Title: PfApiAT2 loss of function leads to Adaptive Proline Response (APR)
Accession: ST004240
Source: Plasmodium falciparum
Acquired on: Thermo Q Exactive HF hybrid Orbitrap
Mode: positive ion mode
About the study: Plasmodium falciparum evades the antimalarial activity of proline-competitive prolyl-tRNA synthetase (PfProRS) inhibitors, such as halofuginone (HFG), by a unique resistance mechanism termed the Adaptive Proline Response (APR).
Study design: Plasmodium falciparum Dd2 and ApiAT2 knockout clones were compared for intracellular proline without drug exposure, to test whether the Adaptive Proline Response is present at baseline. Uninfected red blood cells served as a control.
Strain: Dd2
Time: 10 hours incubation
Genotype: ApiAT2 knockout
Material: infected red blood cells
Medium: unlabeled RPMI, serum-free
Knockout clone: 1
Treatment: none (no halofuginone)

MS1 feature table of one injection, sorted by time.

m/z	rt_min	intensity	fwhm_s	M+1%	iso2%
236.071	8.25	3.7e5	8	-	-
337.035	8.25	2.7e5	3	-	-
450.099	8.26	5.9e5	3	-	-
180.904	8.26	4.1e5	3	-	-
417.038	8.26	4.0e5	4	-	-
365.066	8.26	3.9e5	3	-	-
446.080	8.26	3.5e5	3	-	-
193.983	8.26	3.0e5	3	-	-
194.154	8.26	2.8e5	13	-	-
258.011	8.27	6.8e5	4	-	-
583.125	8.27	3.5e5	2	-	-
381.040	8.27	3.2e5	3	-	-
561.143	8.27	3.2e5	3	-	-
249.108	8.28	1.7e6	4	-	-
227.102	8.28	5.1e5	3	-	-
505.161	8.28	4.5e5	3	-	-
312.191	8.28	4.5e5	3	-	-
384.090	8.28	3.0e5	3	-	-
309.035	8.28	3.0e5	4	-	-
116.077	8.28	2.8e6	5	-	-
203.139	8.28	2.6e6	3	10	-
71.069	8.28	2.5e6	2	-	-
385.128	8.28	1.3e6	4	11	-
241.095	8.28	3.5e5	3	-	-
163.071	8.28	2.8e5	3	-	-
215.088	8.28	2.8e5	6	-	-
368.116	8.28	1.1e6	3	-	-
231.071	8.30	3.2e6	5	12	-
247.178	8.31	8.2e5	2	-	-
159.030	8.31	5.5e5	11	-	-
234.108	8.31	5.1e5	3	-	-
440.156	8.31	3.3e5	3	-	-
439.153	8.32	1.6e6	3	-	-
455.127	8.32	8.4e5	3	26	-
144.982	8.32	5.8e5	3	-	-
214.079	8.32	3.8e5	9	-	-
186.213	8.32	3.4e5	2	-	-
471.101	8.32	3.1e5	4	-	-
263.019	8.33	3.8e5	4	-	-
248.163	8.33	3.6e6	6	-	-
206.140	8.33	1.8e6	6	15	-
186.113	8.33	1.7e6	3	-	-
188.105	8.33	1.5e6	3	-	-
417.171	8.33	1.2e6	3	-	-
647.235	8.33	5.6e5	3	22	-
395.189	8.33	4.3e5	2	-	-
433.145	8.33	4.0e5	2	-	-
165.113	8.35	5.7e5	6	-	-
189.114	8.35	4.7e5	4	-	-
88.039	8.35	4.3e5	6	-	-
123.081	8.35	4.2e5	7	-	-
132.077	8.36	1.5e6	1	-	-
249.166	8.36	4.6e5	6	-	-
230.096	8.36	1.4e6	3	-	-
118.123	8.36	3.2e5	5	-	-
268.051	8.36	2.7e6	3	8	8
252.077	8.36	5.1e5	2	-	-
125.084	8.36	4.4e5	6	-	-
306.129	8.36	3.7e5	5	-	-
190.107	8.37	8.2e5	3	-	-
393.306	8.37	2.9e5	2	-	-
324.058	8.37	3.3e5	7	-	-
124.082	8.37	3.1e5	4	-	-
70.065	8.38	3.0e6	3	-	-
186.213	8.38	4.2e5	4	-	-
186.215	8.38	3.9e5	3	-	-
248.124	8.38	3.7e5	3	-	-
293.207	8.40	3.1e5	3	-	-
243.183	8.41	2.3e6	4	14	35
170.032	8.41	1.8e6	2	-	-
216.096	8.41	3.3e5	5	-	-
133.061	8.42	3.2e5	4	-	-
207.206	8.42	8.5e5	3	-	-
106.111	8.43	2.0e6	6	-	-
423.317	8.44	1.2e6	2	21	-
105.104	8.44	3.0e6	6	-	-
302.134	8.44	2.9e6	4	15	-
104.136	8.44	7.0e5	3	-	-
329.181	8.44	4.7e5	3	-	-
104.095	8.44	8.8e5	2	-	-
104.118	8.44	7.0e5	4	-	-
239.100	8.44	4.6e5	4	-	-
324.116	8.45	2.7e5	4	-	-
218.138	8.46	3.4e6	4	12	-
154.058	8.46	2.7e6	3	-	-
136.048	8.46	1.2e6	4	-	-
133.074	8.46	6.8e5	3	-	-
263.146	8.46	6.2e5	3	-	-
285.127	8.46	3.5e5	2	-	-
114.066	8.46	3.1e5	3	-	-
90.055	8.47	7.1e5	3	-	-
343.197	8.48	1.7e6	3	19	-
152.022	8.48	5.2e5	6	-	-
186.213	8.48	4.3e5	3	-	-
318.165	8.48	4.0e5	3	-	-
214.079	8.48	3.5e5	1	-	-
70.065	8.48	9.2e5	4	-	-
144.982	8.49	1.1e6	3	-	-
139.988	8.49	5.4e5	15	-	-
123.081	8.49	5.4e5	8	-	-
